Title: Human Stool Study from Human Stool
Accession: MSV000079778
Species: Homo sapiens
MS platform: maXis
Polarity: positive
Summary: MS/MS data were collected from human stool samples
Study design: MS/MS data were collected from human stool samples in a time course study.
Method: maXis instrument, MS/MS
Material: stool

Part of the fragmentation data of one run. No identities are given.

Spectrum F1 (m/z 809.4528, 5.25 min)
DOMINANT: [809.4488]
INTERMEDIATE: [133.0869]
MINOR: [806.4333 / 177.1136 / 807.4555 / 481.2663 / 806.9440 / 134.0902 / 349.1825 / 305.1591 / 393.2102 / 569.3249 / 437.2382 / 525.2887 / 155.0707 / 219.1252 / 175.0966 / 807.9391 / 199.0994 / 567.2970 / 309.1916 / 419.2270 / 261.1331 / 570.3188 / 463.2672 / 497.2318 / 420.2243 / 657.3674 / 768.4328 / 217.1023 / 438.1948 / 287.1430 / 437.1801 / 621.2567 / 306.1522 / 461.1699]

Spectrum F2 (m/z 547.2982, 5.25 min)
DOMINANT: [547.2950 / 481.2657 / 277.0948 / 393.2101 / 525.2914 / 133.0893 / 305.1591]
INTERMEDIATE: [545.2851 / 545.6233 / 349.1863 / 437.2405 / 482.2776 / 177.1165 / 155.0759 / 207.0593 / 438.2377 / 261.1321 / 240.1125 / 144.0739 / 283.1710 / 243.1148 / 527.3016 / 419.2243 / 217.1015 / 514.2753 / 134.0910 / 156.0725]

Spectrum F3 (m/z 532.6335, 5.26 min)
DOMINANT: [437.2411 / 133.0880 / 481.2665 / 349.1836]
INTERMEDIATE: [111.0472 / 261.1304 / 525.2912 / 305.1596 / 526.2896 / 166.0909 / 393.2076 / 155.0699 / 482.2742 / 243.1194 / 287.1494 / 345.1571 / 211.1478 / 119.0512 / 530.9385 / 95.0572 / 180.1043 / 394.2161 / 343.0731 / 459.2241 / 120.0782 / 177.1147 / 328.1553 / 438.2397 / 109.0676 / 159.0951 / 193.0652 / 321.1157 / 234.0846 / 240.1223 / 277.1008 / 246.1104]

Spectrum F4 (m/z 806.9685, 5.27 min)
DOMINANT: [133.0883 / 177.1134 / 481.2742]
INTERMEDIATE: [569.3176 / 437.2377 / 525.2951 / 305.1612 / 155.0715 / 393.2103 / 173.0804 / 99.0456 / 217.1036 / 349.1906 / 420.2243 / 463.2491 / 131.0721 / 144.0772 / 261.1318 / 113.0601 / 401.0880 / 135.0947 / 283.1808 / 331.1800 / 507.2778 / 375.2070 / 111.0482 / 394.2241 / 221.1477 / 199.1027 / 244.1271 / 368.2422 / 633.2744 / 169.1414 / 419.2279 / 243.1236 / 327.2060]

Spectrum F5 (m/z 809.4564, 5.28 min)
DOMINANT: [809.4493]
INTERMEDIATE: [133.0876 / 177.1148]
MINOR: [525.2878 / 806.9396 / 806.4391 / 569.3205 / 175.0972 / 287.1505 / 137.0602 / 807.4456 / 155.0712 / 166.0874 / 111.0502 / 481.2609 / 141.0588 / 199.0998 / 245.1490 / 219.1241 / 420.2299 / 243.1228 / 221.1387 / 232.1272 / 261.1288 / 99.0469 / 526.3040 / 309.1935 / 643.3640 / 173.0780 / 412.1588 / 265.1683 / 613.3543 / 201.1165 / 807.5001 / 327.2044 / 130.0629]

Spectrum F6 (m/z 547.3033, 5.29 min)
DOMINANT: [437.2351 / 481.2698 / 525.2910 / 349.1819 / 393.2098]
INTERMEDIATE: [133.0856 / 438.2415 / 523.2852 / 217.1051 / 526.2900 / 221.1417 / 144.0775 / 305.1584 / 288.1264 / 177.1141 / 459.2488 / 419.2329 / 137.0639 / 174.0758 / 111.0459 / 391.1966 / 261.1319 / 180.1048 / 200.1040 / 479.2515 / 545.6253 / 463.2485 / 391.1489 / 482.2783 / 477.2397 / 350.1859 / 315.1576 / 333.1522 / 102.0722 / 229.1559 / 376.2072]

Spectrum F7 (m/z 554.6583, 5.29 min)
DOMINANT: [437.2401 / 525.2941 / 133.0876 / 177.1130 / 481.2653 / 136.0768]
INTERMEDIATE: [155.0717 / 261.1331 / 305.1623 / 321.1301 / 111.0496 / 229.1565 / 217.1038 / 435.2326 / 549.2819 / 233.0691 / 463.2576 / 303.1096 / 219.0777 / 483.2760 / 147.1148 / 251.0770 / 393.2078 / 349.1827 / 470.2560 / 129.1077 / 181.0991 / 309.1609 / 113.0595 / 195.1207 / 175.0968 / 293.0811 / 234.0735 / 467.2352 / 199.0914 / 230.1621]

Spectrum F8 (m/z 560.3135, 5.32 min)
DOMINANT: [481.2657 / 437.2385 / 525.2906 / 349.1856 / 133.0891]
INTERMEDIATE: [393.2142 / 177.1127 / 144.0763 / 305.1616 / 189.0473 / 277.0996 / 526.2931 / 181.0995 / 136.0785 / 438.2436 / 299.0938 / 229.1521 / 545.2933 / 230.1533 / 382.1418 / 394.2144 / 155.0756 / 370.6805 / 503.2620 / 240.1126 / 390.1896 / 142.0835 / 175.0939 / 558.2932 / 180.1031]

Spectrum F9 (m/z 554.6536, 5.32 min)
DOMINANT: [133.0885]
INTERMEDIATE: [111.0464 / 393.2145 / 525.2971 / 177.1148 / 481.2668 / 437.2377 / 181.0969 / 233.0773 / 201.1214 / 157.0502 / 349.1906 / 113.0589 / 156.0777 / 295.1258 / 195.1265 / 305.1578 / 164.0681 / 251.0720 / 145.0215 / 353.1021 / 95.0495 / 178.1163 / 438.2510 / 161.0604 / 536.2869 / 155.0707 / 371.2280 / 533.2831 / 221.1389 / 331.1766 / 134.0900 / 419.2343]
MINOR: [249.1506 / 261.1299 / 227.1027]

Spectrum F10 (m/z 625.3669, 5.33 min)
DOMINANT: [468.2544 / 593.3397]
INTERMEDIATE: [344.1778 / 594.3434 / 469.2567 / 301.1583 / 343.1676]
MINOR: [345.1823 / 622.0350 / 470.2606 / 623.0385 / 329.1537 / 180.1020 / 467.2474 / 595.3451 / 466.2375 / 625.3683 / 591.3232 / 540.0153 / 303.1768 / 330.1570 / 299.1471 / 592.3264 / 126.0958 / 302.1583 / 451.2322 / 271.1504 / 257.1298 / 228.1320 / 273.1711 / 189.0464 / 286.1566 / 596.3438 / 450.2459]

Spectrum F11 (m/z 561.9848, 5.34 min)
DOMINANT: [437.2394 / 525.2935 / 481.2669 / 133.0877 / 261.1303 / 305.1649 / 393.2119 / 349.1942]
INTERMEDIATE: [549.3044 / 144.0797 / 217.1120 / 177.1151 / 551.3076 / 166.0935 / 526.3013 / 243.1279 / 482.2736 / 113.0610 / 559.9626 / 111.0485 / 132.1049 / 155.0693 / 199.0995 / 352.1622 / 229.1591 / 134.0918 / 155.0889 / 180.1008 / 136.0815 / 165.0939 / 479.2522 / 560.2967 / 418.2199 / 349.1277 / 233.0717 / 207.0587]

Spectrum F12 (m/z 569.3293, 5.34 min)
DOMINANT: [133.0878 / 437.2351 / 134.0929]
INTERMEDIATE: [481.2682 / 177.1157 / 155.0710 / 569.3217 / 99.0473 / 393.2115 / 525.2922 / 482.2706 / 239.1557 / 282.1297 / 153.0609 / 467.2416 / 348.1581 / 514.2656 / 189.0488 / 291.1011 / 233.0722 / 327.2043 / 409.1830 / 321.1283 / 532.1608 / 350.1875 / 533.2835 / 229.1578 / 261.1322 / 362.1208 / 335.1906 / 171.0892 / 137.0605 / 207.0551 / 273.1582 / 523.2668 / 284.1016]

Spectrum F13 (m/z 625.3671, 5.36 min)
DOMINANT: [468.2546 / 593.3397]
INTERMEDIATE: [344.1773 / 469.2584 / 594.3441 / 343.1693]
MINOR: [622.0365 / 345.1800 / 301.1571 / 595.3467 / 470.2577 / 329.1540 / 623.0428 / 180.1037 / 467.2450 / 373.1788 / 466.2346 / 289.1573 / 625.3607 / 330.1505 / 500.2734 / 302.1598 / 303.1720 / 451.2458 / 120.0820]

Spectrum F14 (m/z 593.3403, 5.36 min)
DOMINANT: [344.1766 / 470.2691 / 343.1700]
INTERMEDIATE: [345.1821 / 593.3403 / 468.2536 / 469.2608]
MINOR: [471.2738 / 346.1848 / 591.3247 / 525.2895 / 166.0876 / 437.2403 / 325.1576 / 591.6574 / 271.1497]

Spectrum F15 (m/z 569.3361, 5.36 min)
DOMINANT: [133.0887 / 177.1151 / 525.2934 / 393.2127]
INTERMEDIATE: [437.2413 / 305.1670 / 349.1861 / 137.0601 / 269.1126 / 155.0705 / 229.1593 / 111.0466 / 469.1849 / 195.1227 / 120.0837 / 567.3578 / 555.2929 / 481.2676 / 134.0898 / 95.0510 / 159.0874 / 251.0807 / 331.1866 / 223.1463 / 566.3579 / 136.0815 / 227.1746 / 300.1801 / 392.1354 / 463.2596 / 482.2661 / 221.1368 / 394.2155 / 199.1798 / 343.1711 / 461.2649]

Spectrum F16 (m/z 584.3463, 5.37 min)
DOMINANT: [133.0896 / 343.1656 / 481.2668 / 393.2170]
INTERMEDIATE: [569.3251 / 177.1155 / 525.2945 / 180.1061 / 392.1986 / 136.0819 / 437.2448 / 349.1816 / 305.1595 / 195.1207 / 137.0601 / 229.1595 / 375.2122 / 173.1292 / 144.0790 / 187.1019 / 285.1460 / 261.1362 / 401.1454 / 217.1043 / 503.2544 / 251.0884 / 492.7517 / 155.0731 / 104.0577 / 533.2664 / 283.1472 / 199.1035 / 262.1274 / 482.2713 / 201.1237 / 350.1797]

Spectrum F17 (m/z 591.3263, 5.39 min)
DOMINANT: [344.1766 / 470.2697 / 345.1829 / 343.1684]
INTERMEDIATE: [469.2606 / 468.2534]
MINOR: [591.3243 / 166.0891 / 180.1064 / 525.2924 / 285.1635 / 481.2640 / 133.0859 / 126.0938 / 589.6482 / 589.3137 / 437.2404 / 325.1591 / 303.1735 / 349.1838]

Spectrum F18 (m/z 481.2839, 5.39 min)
DOMINANT: [315.2343 / 369.2104 / 309.1898 / 161.1350]
INTERMEDIATE: [197.1341 / 171.1187 / 375.2572 / 339.2336 / 243.1408 / 187.1509 / 259.1740 / 427.2497 / 403.2485 / 159.1186 / 157.1024 / 367.2254 / 119.0882 / 237.1635 / 233.1536 / 327.1988 / 323.2036 / 173.1343 / 316.2380 / 203.1440 / 199.1495 / 185.1339 / 245.1578 / 297.2237 / 227.1431 / 211.1151 / 385.2392 / 219.1403 / 299.2038 / 351.1962 / 307.1746 / 279.1754]

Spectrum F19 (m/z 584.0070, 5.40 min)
DOMINANT: [133.0875]
INTERMEDIATE: [177.1118 / 525.2952 / 155.0714 / 481.2648 / 111.0438 / 393.2184 / 126.0952 / 137.0632 / 349.1855 / 305.1591 / 295.1787 / 161.0640]
MINOR: [569.3274 / 225.0916 / 134.0911 / 482.2751 / 199.0971 / 581.3345 / 419.2299 / 452.2636 / 459.1888 / 263.1564 / 581.3726 / 526.2903 / 409.2108 / 555.2971 / 463.2629 / 343.1682 / 131.0728 / 570.3160 / 323.1832 / 570.3468 / 99.0482 / 151.0972 / 282.1350]

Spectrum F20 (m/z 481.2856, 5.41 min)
DOMINANT: [315.2351 / 187.1499 / 257.1575 / 171.1191 / 197.1340 / 403.2511 / 339.2327 / 309.1896 / 233.1562 / 161.1339 / 385.2392]
INTERMEDIATE: [375.2565 / 243.1395 / 345.2098 / 173.1341 / 145.1032 / 367.2304 / 273.1849 / 409.2404 / 119.0879 / 327.2002 / 303.1617 / 259.1703 / 323.2021 / 369.2067 / 297.2238 / 297.1873 / 245.1545 / 291.1773 / 387.2157 / 121.1031 / 133.1026 / 159.1182 / 201.1290 / 325.2185 / 239.1434]

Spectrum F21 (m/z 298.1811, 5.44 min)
DOMINANT: [166.0883 / 285.1636]
INTERMEDIATE: [213.1396 / 212.1311 / 272.1548 / 152.0724 / 178.0887 / 225.1414 / 126.0930 / 271.1463 / 286.1668 / 180.1064 / 198.1162 / 211.1268 / 181.1078 / 160.0789 / 124.0793 / 226.1487 / 284.1490]
MINOR: [227.1543 / 162.0944 / 270.1358 / 108.0833 / 122.0992 / 267.1590 / 167.0905 / 273.1617 / 134.0968 / 148.0787 / 197.1127 / 106.0696 / 257.1292 / 199.1285 / 131.0900 / 214.1431 / 134.0633]

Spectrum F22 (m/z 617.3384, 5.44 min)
DOMINANT: [617.3376 / 492.2528]
INTERMEDIATE: [493.2519 / 327.1719 / 315.1732 / 202.0840 / 190.0874 / 367.1662 / 133.0886 / 569.3223 / 437.2400]
MINOR: [148.0765 / 313.1584 / 481.2650 / 345.1849 / 615.2990 / 525.2941 / 393.2048 / 368.1664 / 316.1736 / 595.3566 / 283.1849 / 284.1933 / 156.0770 / 448.2573 / 158.0959 / 180.1058 / 613.3571 / 120.0851 / 401.1497 / 203.0909 / 177.1144 / 191.0942 / 323.1760 / 293.0821 / 325.1586]

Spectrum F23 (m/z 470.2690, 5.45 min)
DOMINANT: [180.1047]
INTERMEDIATE: [347.1634 / 345.1834 / 173.1342 / 233.0753 / 325.1110 / 468.2640 / 345.1483 / 130.0997 / 412.2224 / 175.1213 / 347.2297 / 330.1428]
MINOR: [279.0928 / 135.1158 / 302.1492 / 327.1276 / 181.1098 / 329.2198 / 126.0529 / 348.1683 / 344.1555 / 287.1434 / 207.0530 / 413.2394 / 309.0875 / 147.0492 / 286.1257 / 137.9669 / 159.1137 / 177.1240 / 270.0927 / 325.0601 / 361.0871 / 152.0637 / 223.0862]

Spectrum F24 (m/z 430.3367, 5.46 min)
DOMINANT: [430.3360]
INTERMEDIATE: [128.0745 / 180.1074 / 273.1280 / 306.1290]
MINOR: [136.0789 / 126.0923 / 245.1263 / 195.0862 / 399.2133 / 230.1089 / 128.0915 / 372.3063 / 301.0575 / 354.7078 / 325.1393 / 207.1419 / 165.0992 / 120.0276 / 205.1299 / 371.2370 / 348.7095 / 162.9238 / 248.1491 / 257.1057 / 335.7660 / 139.0418 / 155.0742 / 158.0964 / 337.1552 / 231.0718 / 242.0778 / 93.0472 / 207.0789 / 314.2111 / 173.1443]

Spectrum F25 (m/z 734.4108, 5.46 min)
DOMINANT: [296.1999 / 491.2224 / 166.0552 / 265.1240 / 227.1050 / 197.1307]
INTERMEDIATE: [455.2679 / 169.1362 / 583.3311 / 342.1841 / 395.2701 / 326.1747 / 199.1116 / 492.2280 / 201.1249 / 367.2737 / 120.0826 / 472.2959 / 228.1105 / 584.3345 / 396.2692 / 393.2574 / 297.2068 / 486.2696]
MINOR: [245.1289 / 473.2161 / 555.3278 / 181.0987 / 209.0914 / 295.1902 / 266.1274 / 343.1863 / 619.2816 / 298.1806 / 427.2738 / 167.0611]

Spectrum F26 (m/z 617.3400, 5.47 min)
DOMINANT: [617.3416 / 492.2530 / 202.0851 / 315.1702 / 190.0877]
INTERMEDIATE: [367.1679 / 327.1711 / 177.1138 / 493.2551 / 481.2693 / 569.3202 / 393.2159 / 148.0743 / 448.2547 / 201.1282 / 215.1394 / 358.1601 / 158.1004 / 525.2918 / 349.1858 / 615.3274 / 438.2440 / 470.2877 / 217.1031 / 316.1710 / 133.0902 / 277.0953 / 299.1395 / 595.3546 / 199.0967 / 281.1697 / 144.0838 / 134.0918 / 573.3340 / 140.0763 / 313.1569]

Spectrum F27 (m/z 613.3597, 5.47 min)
DOMINANT: [133.0878]
INTERMEDIATE: [525.2910 / 481.2680 / 613.3607 / 492.2507 / 437.2392 / 180.1041 / 177.1177 / 315.1651 / 514.1348 / 145.0627 / 157.0881 / 367.1642 / 284.1367 / 110.0765 / 357.1921 / 169.1336 / 419.2597 / 260.1360 / 331.2285 / 346.1742 / 349.1836 / 113.0623 / 134.0918 / 383.1308 / 482.2684 / 577.2689 / 595.3557 / 168.1072 / 173.1259 / 155.0728 / 305.1582 / 419.2243 / 90.9727 / 95.0635 / 326.1605]

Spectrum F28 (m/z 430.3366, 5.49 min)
DOMINANT: [430.3384]
INTERMEDIATE: [294.0830 / 273.2220 / 128.0753 / 326.1671 / 345.1773 / 159.1193 / 182.0145 / 225.2141 / 236.0689 / 108.0760 / 136.0845 / 130.0763 / 281.0456 / 326.0860 / 327.1422 / 126.0485 / 295.2295]
MINOR: [280.0734 / 375.6658 / 175.1456 / 302.1378 / 344.1218 / 170.0638 / 253.1495 / 256.0898 / 301.1518 / 180.0663 / 219.1576 / 238.0981 / 136.1147 / 161.0995 / 161.1418 / 393.8813 / 127.0435 / 169.0853]

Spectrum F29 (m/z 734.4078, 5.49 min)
DOMINANT: [491.2211 / 166.0550 / 265.1254 / 296.1996 / 227.1043 / 197.1305 / 169.1361]
INTERMEDIATE: [583.3311 / 326.1733 / 555.3366 / 584.3297 / 342.1814 / 492.2139 / 201.1268 / 395.2702 / 473.3039 / 492.3190 / 486.2746 / 120.0829 / 308.1552 / 455.2683 / 155.0696 / 602.2817 / 141.0543 / 202.1333 / 338.1331 / 376.1538 / 168.0492 / 367.2763 / 297.2006 / 359.2122 / 454.2205 / 199.1104 / 233.1713 / 266.1262 / 619.2944]

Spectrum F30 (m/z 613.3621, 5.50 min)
DOMINANT: [133.0874]
INTERMEDIATE: [177.1131 / 131.0750 / 180.1048 / 611.3514 / 297.1726 / 283.1790 / 428.2755 / 570.3329 / 202.0880 / 155.0714 / 329.1546 / 295.1475 / 262.1711 / 269.1377 / 263.1385 / 156.0750 / 233.1370 / 126.0954 / 178.1176 / 187.1085 / 185.1277 / 320.1227 / 371.2306 / 315.1725 / 331.1813 / 422.3438 / 481.2598 / 141.0572 / 355.6776 / 135.1055 / 525.2938 / 136.0775 / 362.1056 / 492.2429 / 579.3144]

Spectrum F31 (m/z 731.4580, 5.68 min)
DOMINANT: [169.1374]
INTERMEDIATE: [197.1349 / 263.1438 / 227.1768 / 356.2213 / 211.1446 / 441.3196 / 199.1859 / 155.0761 / 559.3383 / 231.1762 / 183.1488]
MINOR: [616.3806 / 469.3080 / 383.1815 / 510.8102 / 198.1284 / 559.8347 / 606.1954 / 180.1059 / 324.2328 / 200.1777 / 615.8743 / 310.2199 / 311.2150 / 711.3347 / 232.1817 / 436.2255 / 503.3062 / 579.8782 / 622.1658 / 264.1479 / 537.1822 / 242.1162 / 375.1214 / 412.1291]

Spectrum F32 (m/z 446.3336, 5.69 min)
DOMINANT: [428.3233 / 430.3379]
INTERMEDIATE: [429.3271 / 128.0724]
MINOR: [273.2233 / 161.1365 / 431.3408 / 255.2173 / 120.0859 / 271.2138 / 180.1094 / 283.1274 / 383.3017 / 254.1357 / 165.0950 / 325.1551 / 231.1807 / 427.2725 / 429.2390 / 157.1040 / 313.2094 / 303.8491 / 345.0022 / 206.0974 / 80.9806 / 130.0875 / 206.8744 / 384.2077 / 144.0455 / 147.1225 / 200.0893 / 229.7486 / 119.0867 / 207.0946 / 233.1385 / 136.0684]

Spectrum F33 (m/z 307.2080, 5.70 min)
DOMINANT: [182.1205]
INTERMEDIATE: [122.0998 / 247.1846]
MINOR: [164.1083 / 180.1049 / 126.0935 / 108.0847 / 183.1239 / 123.1041 / 136.1158 / 260.2503 / 167.0972 / 138.0732 / 105.0718 / 220.1420 / 248.1882 / 165.1121 / 125.1029 / 107.0750 / 169.0919 / 121.0913 / 143.0859 / 154.0226 / 162.1015 / 160.1309 / 246.1136 / 135.8933 / 139.0114 / 147.0481 / 231.0947 / 122.0755 / 147.1228 / 189.1291 / 276.9343 / 81.0129 / 131.0093]

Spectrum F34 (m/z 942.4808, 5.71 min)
DOMINANT: [807.4166 / 543.3029 / 412.2054]
INTERMEDIATE: [808.4180 / 242.1523 / 260.1630 / 159.0936 / 544.3049 / 413.2143 / 284.1430 / 243.1379 / 261.1240 / 256.1498 / 610.2759 / 708.3398 / 181.1084 / 637.3192 / 155.0779 / 730.3824 / 110.0748 / 283.1349 / 329.1889 / 397.2153 / 709.3476 / 285.1482 / 136.0782 / 183.1161 / 315.1505 / 525.2953 / 257.1559 / 130.0694 / 661.8126 / 261.1707 / 526.2709 / 638.2044 / 511.2684]

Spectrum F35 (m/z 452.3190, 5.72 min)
DOMINANT: [452.3180 / 110.0755 / 431.3393]
INTERMEDIATE: [156.0798 / 325.1589 / 285.1866 / 147.1204 / 406.3115 / 166.0923 / 326.1650 / 277.1030 / 180.1083 / 205.0603 / 218.0871 / 331.2213 / 231.1180 / 432.3469 / 151.0155 / 431.2172 / 251.1189]
MINOR: [162.0711 / 388.7491 / 363.1673 / 152.0652 / 164.0750 / 199.0282 / 256.2223 / 327.1297 / 109.0628 / 152.0432 / 228.1401 / 117.0399 / 147.0384 / 247.1856 / 321.1327 / 150.0984]

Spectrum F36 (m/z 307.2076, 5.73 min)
DOMINANT: [182.1213 / 122.0994]
INTERMEDIATE: [164.1106 / 247.1844]
MINOR: [183.1233 / 136.1143 / 123.1027 / 126.0955 / 108.0846 / 107.0752 / 180.1060 / 120.0840 / 165.1116 / 119.0901 / 220.1363 / 109.0904 / 234.1540 / 165.0925 / 184.1237]

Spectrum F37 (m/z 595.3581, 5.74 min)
DOMINANT: [300.1875]
INTERMEDIATE: [299.1808 / 470.2722 / 595.3582 / 301.1940 / 593.3434 / 425.2740 / 345.1851]
MINOR: [468.2614 / 471.2756 / 285.1652 / 426.2747 / 302.1946 / 346.1882 / 424.2760 / 469.2564 / 133.0898 / 126.0969 / 344.1810 / 286.1695 / 199.1083 / 166.0901 / 287.1776 / 303.0807 / 256.1220 / 329.1885 / 379.2604 / 271.1488 / 410.2511]

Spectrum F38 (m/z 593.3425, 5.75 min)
DOMINANT: [300.1866 / 299.1807]
INTERMEDIATE: [470.2726 / 301.1911 / 425.2766 / 593.3442 / 345.1859]
MINOR: [468.2608 / 426.2817 / 471.2795 / 469.2573 / 133.0864 / 286.1703 / 329.1860 / 166.0891 / 591.3211 / 120.0827 / 102.0707 / 180.1047 / 424.2655 / 466.2412 / 507.1573 / 126.0985 / 302.1951 / 467.2453 / 472.2757 / 294.1155 / 283.1875 / 180.1352 / 249.1378 / 464.2333 / 346.1896 / 285.1657 / 518.1705 / 535.2959 / 344.1788]

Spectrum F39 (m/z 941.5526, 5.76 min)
DOMINANT: [292.1342 / 421.1793 / 181.1005 / 136.0777]
INTERMEDIATE: [543.3021 / 412.2047 / 544.3011 / 808.4163 / 284.1440 / 280.1712 / 169.1366 / 211.1497 / 155.0723 / 183.1552 / 242.1549 / 275.1058 / 731.4013 / 441.3149 / 197.1313 / 941.5500 / 730.3965 / 243.1414 / 807.4172 / 159.0954 / 559.3364 / 825.9787 / 787.4033 / 170.1400 / 526.2777 / 637.3085 / 241.0882 / 372.2048 / 199.1091 / 260.1625]
MINOR: [173.0943 / 205.1112]

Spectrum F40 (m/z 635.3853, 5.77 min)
DOMINANT: [329.1889]
INTERMEDIATE: [120.0818 / 330.1887 / 136.0753 / 180.1044]
MINOR: [188.0723 / 292.1892 / 292.1352 / 562.1907 / 287.1432 / 633.3464 / 169.1323 / 312.1655 / 219.1286 / 206.1145 / 339.1370 / 135.0509 / 437.7295 / 515.2306 / 593.3290 / 597.2849 / 257.1458 / 331.1724 / 334.1308 / 285.1393 / 198.1426 / 274.1498 / 524.2242 / 125.9868 / 131.0910 / 163.0896 / 280.1417 / 317.0663 / 401.1840 / 455.1757 / 488.2228]
